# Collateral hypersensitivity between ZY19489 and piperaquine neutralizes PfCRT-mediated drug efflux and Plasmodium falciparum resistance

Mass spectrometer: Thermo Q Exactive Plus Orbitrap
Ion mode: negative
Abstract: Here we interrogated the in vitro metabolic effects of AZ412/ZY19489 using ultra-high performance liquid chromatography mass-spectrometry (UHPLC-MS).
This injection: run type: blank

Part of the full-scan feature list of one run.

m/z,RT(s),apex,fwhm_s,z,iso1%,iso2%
175.098,927,2.2e6,5,1,9,-
174.957,929,8.4e6,4,-,-,-
333.112,930,1.1e6,8,1,17,34
357.157,930,1.2e7,8,1,20,2
343.141,930,2.0e6,8,1,17,1
274.167,930,6.7e5,13,1,14,-
297.135,931,1.3e7,8,1,16,1
505.990,940,1.0e6,7,1,11,3
286.240,955,7.2e5,9,1,16,1
357.157,965,3.7e6,7,1,19,2
297.135,965,3.6e6,7,1,17,1
343.141,965,6.4e5,6,1,17,1
262.039,980,4.9e5,54,-,-,-
319.214,990,7.9e5,6,1,18,1
265.128,991,6.0e5,11,1,9,-
286.240,994,7.8e5,9,1,18,1
406.282,999,4.4e5,9,1,22,3
357.313,1009,4.7e5,25,-,-,-
318.155,1014,9.5e5,8,1,12,2
317.158,1014,4.5e5,8,1,1,26
286.240,1029,1.2e6,10,1,18,1
406.280,1031,1.5e6,8,1,18,2
405.284,1031,7.3e5,8,-,-,-
300.255,1032,7.0e6,9,1,19,1
288.182,1037,4.2e6,10,1,16,1
274.167,1038,6.0e5,10,1,15,-
270.245,1042,2.7e6,14,1,17,1
262.039,1042,4.9e5,97,-,-,-
284.224,1043,5.2e5,9,1,19,-
284.188,1043,6.7e5,7,1,16,-
272.187,1047,1.9e6,9,1,16,1
399.324,1053,1.1e6,9,1,24,3
318.155,1059,1.4e6,6,1,12,2
353.282,1059,8.8e5,7,1,21,2
317.158,1059,7.2e5,6,-,-,-
270.245,1064,2.8e6,6,1,17,1
296.187,1064,5.1e5,6,1,18,-
274.203,1065,7.8e5,9,1,15,-
275.027,1067,4.3e6,4,1,11,37
254.141,1067,3.6e6,3,1,15,1
254.140,1069,3.6e6,3,1,15,1
308.149,1069,6.8e5,3,-,-,-
469.293,1070,1.8e6,5,1,25,3
284.188,1070,6.2e5,7,1,17,-
288.163,1070,4.7e5,7,-,-,-
453.299,1070,2.3e7,5,1,26,4
475.280,1070,1.4e6,6,1,25,4
455.314,1070,7.0e5,9,1,24,4
436.320,1070,6.5e5,5,1,27,-
322.134,1071,5.9e5,8,1,13,-
360.163,1071,5.8e5,8,1,12,4
424.092,1071,5.0e5,8,1,14,-
330.178,1071,4.4e5,9,-,-,-
331.174,1072,3.6e6,9,1,1,27
308.149,1072,7.4e5,4,1,15,-
332.171,1073,7.5e6,9,1,13,1
300.255,1073,3.8e6,7,1,18,1
253.157,1076,4.9e5,14,1,15,-
353.282,1077,6.1e5,7,1,22,-
272.188,1078,5.2e5,8,1,16,-
340.214,1078,2.1e6,8,1,20,1
499.305,1078,5.8e5,6,1,26,4
264.198,1079,2.0e6,8,1,16,1
308.128,1079,6.6e5,6,1,16,32
272.151,1079,1.0e6,7,1,14,-
385.309,1081,5.4e5,9,1,24,2
282.208,1083,9.9e5,7,1,18,-
342.230,1083,4.7e5,9,1,20,-
355.177,1086,1.2e6,6,1,20,1
292.177,1086,1.0e6,8,1,15,-
270.136,1086,1.4e6,5,1,13,-
406.280,1088,1.2e6,5,1,18,2
343.261,1088,9.3e5,11,1,20,-
405.284,1088,5.9e5,5,1,12,36
300.255,1088,7.7e6,6,1,18,1
266.177,1089,6.1e5,6,1,16,-
390.285,1090,2.4e6,7,1,19,2
284.260,1091,3.8e7,6,1,19,1
346.278,1091,4.7e6,6,1,19,2
389.289,1091,1.2e6,7,1,14,38
345.282,1091,1.1e6,6,1,2,81
569.528,1091,8.0e5,5,1,37,7
380.249,1091,6.9e5,7,1,16,4
366.263,1091,5.4e5,8,1,18,-
298.203,1092,3.1e6,6,1,17,1
359.293,1092,8.6e5,9,1,22,3
351.266,1092,4.7e5,6,1,22,-
428.314,1093,9.0e5,8,1,24,3
284.257,1093,5.7e5,3,-,-,-
348.201,1093,5.5e5,6,1,13,-
348.165,1093,5.4e5,8,1,13,5
513.429,1094,1.3e6,5,1,29,5
288.182,1094,5.8e6,6,1,16,1
274.167,1094,5.5e5,7,1,13,-
340.214,1097,2.5e6,6,1,19,2
450.299,1099,8.9e5,6,1,23,5
455.313,1100,1.1e6,8,1,24,3
253.193,1100,7.3e5,8,1,17,-
333.174,1100,6.8e5,13,-,-,-
507.345,1100,6.4e5,6,1,27,5
